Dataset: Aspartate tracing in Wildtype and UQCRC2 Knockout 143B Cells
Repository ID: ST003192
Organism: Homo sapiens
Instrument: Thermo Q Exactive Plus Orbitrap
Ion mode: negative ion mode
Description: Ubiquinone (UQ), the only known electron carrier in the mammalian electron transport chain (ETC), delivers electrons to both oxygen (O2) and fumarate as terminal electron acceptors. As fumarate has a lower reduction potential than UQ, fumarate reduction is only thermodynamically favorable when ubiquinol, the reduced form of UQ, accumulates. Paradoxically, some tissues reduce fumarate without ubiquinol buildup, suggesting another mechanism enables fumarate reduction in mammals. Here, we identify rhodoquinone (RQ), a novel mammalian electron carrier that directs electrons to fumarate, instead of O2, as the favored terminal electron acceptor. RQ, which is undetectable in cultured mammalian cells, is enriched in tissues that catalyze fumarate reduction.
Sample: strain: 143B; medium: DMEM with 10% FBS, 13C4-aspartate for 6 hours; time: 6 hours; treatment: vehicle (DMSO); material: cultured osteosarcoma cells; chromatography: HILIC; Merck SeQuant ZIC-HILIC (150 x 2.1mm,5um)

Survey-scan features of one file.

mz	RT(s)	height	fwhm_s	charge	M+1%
392.068	263	3.3e4	37	-	-
84.950	263	2.9e4	32	-	-
160.060	263	2.8e4	7	-	-
258.146	263	2.8e4	26	-	-
117.927	263	2.6e4	12	-	-
126.030	263	2.4e4	6	-	-
154.094	263	2.3e4	13	-	-
101.023	265	2.1e5	59	-	-
240.072	265	3.7e4	23	-	-
104.016	266	1.5e5	16	-	-
218.070	266	6.3e4	10	-	-
262.067	266	6.3e4	36	-	-
254.080	266	4.4e4	32	-	-
116.034	266	4.2e4	58	-	-
218.133	266	3.6e4	7	-	-
88.003	266	3.3e4	7	-	-
157.102	266	3.2e4	7	-	-
144.073	266	3.0e4	48	-	-
218.117	267	8.7e4	27	-	-
157.128	267	7.9e4	19	-	-
670.284	267	5.1e4	23	-	-
151.983	267	5.0e4	14	-	-
156.102	267	4.4e4	150	-	-
218.084	267	3.9e4	9	-	-
274.023	267	3.2e4	27	-	-
165.091	267	3.1e4	16	-	-
187.061	267	2.8e4	22	-	-
172.957	267	2.5e4	7	-	-
103.997	267	2.3e4	26	-	-
101.023	269	1.9e5	12	-	-
132.055	269	1.7e5	17	-	-
145.050	269	1.1e5	24	-	-
121.051	269	7.8e4	10	-	-
321.080	269	7.1e4	37	-	-
118.040	269	6.6e4	12	-	-
139.006	269	5.9e4	33	-	-
134.035	269	5.7e4	17	-	-
147.084	269	5.4e4	23	-	-
530.279	269	4.3e4	30	-	-
186.077	269	4.2e4	7	-	-
316.080	269	4.2e4	27	-	-
125.898	269	3.7e4	6	-	-
493.135	269	3.6e4	17	1	35
144.055	269	3.2e4	7	-	-
489.163	269	3.1e4	27	-	-
100.003	269	3.1e4	16	-	-
93.000	269	2.8e4	6	-	-
211.144	269	2.6e4	10	-	-
170.089	269	2.5e4	7	-	-
102.063	269	2.5e4	6	-	-
318.028	270	1.9e5	34	-	-
120.055	270	7.4e4	17	-	-
130.040	270	6.9e4	14	-	-
148.050	270	5.9e4	7	-	-
105.044	270	4.8e4	14	-	-
100.039	270	3.8e4	27	-	-
82.040	270	3.8e4	19	-	-
85.998	270	3.2e4	16	-	-
141.018	270	3.2e4	68	-	-
115.002	270	2.9e4	7	-	-
113.034	270	2.7e4	6	-	-
678.293	271	3.6e4	19	1	43
640.279	271	3.3e4	29	1	29
344.024	271	2.4e4	33	-	-
282.102	272	4.3e4	4	-	-
108.020	272	3.8e4	6	-	-
125.898	272	3.2e4	7	-	-
72.008	272	2.8e4	14	-	-
304.084	272	2.5e4	20	-	-
548.177	272	2.4e4	20	-	-
475.169	272	7.8e4	23	-	-
218.088	273	9.4e4	14	-	-
400.054	273	8.9e4	30	-	-
144.102	273	2.5e4	17	-	-
444.203	274	1.1e5	20	-	-
244.099	274	7.8e4	23	-	-
319.029	274	2.9e4	26	-	-
219.100	275	1.2e5	27	-	-
218.207	275	5.5e4	23	-	-
481.178	275	4.8e4	29	-	-
156.138	275	3.9e4	23	-	-
338.062	275	3.5e4	29	-	-
186.157	275	3.4e4	82	-	-
352.068	275	2.5e4	17	-	-
467.181	275	3.2e4	22	-	-
303.081	276	1.3e5	36	-	-
226.088	276	8.6e4	21	-	-
256.059	276	6.8e4	32	-	-
549.173	276	3.7e4	24	-	-
218.080	276	3.7e4	9	-	-
89.042	276	2.9e4	16	-	-
79.956	276	2.8e4	43	-	-
139.111	276	2.4e4	10	-	-
149.008	276	2.3e4	7	-	-
124.050	278	4.5e4	7	-	-
221.110	278	3.9e4	21	-	-
125.899	278	3.6e4	7	-	-
278.041	278	2.6e4	39	-	-
124.006	278	2.5e4	13	-	-
181.122	278	2.3e4	14	-	-
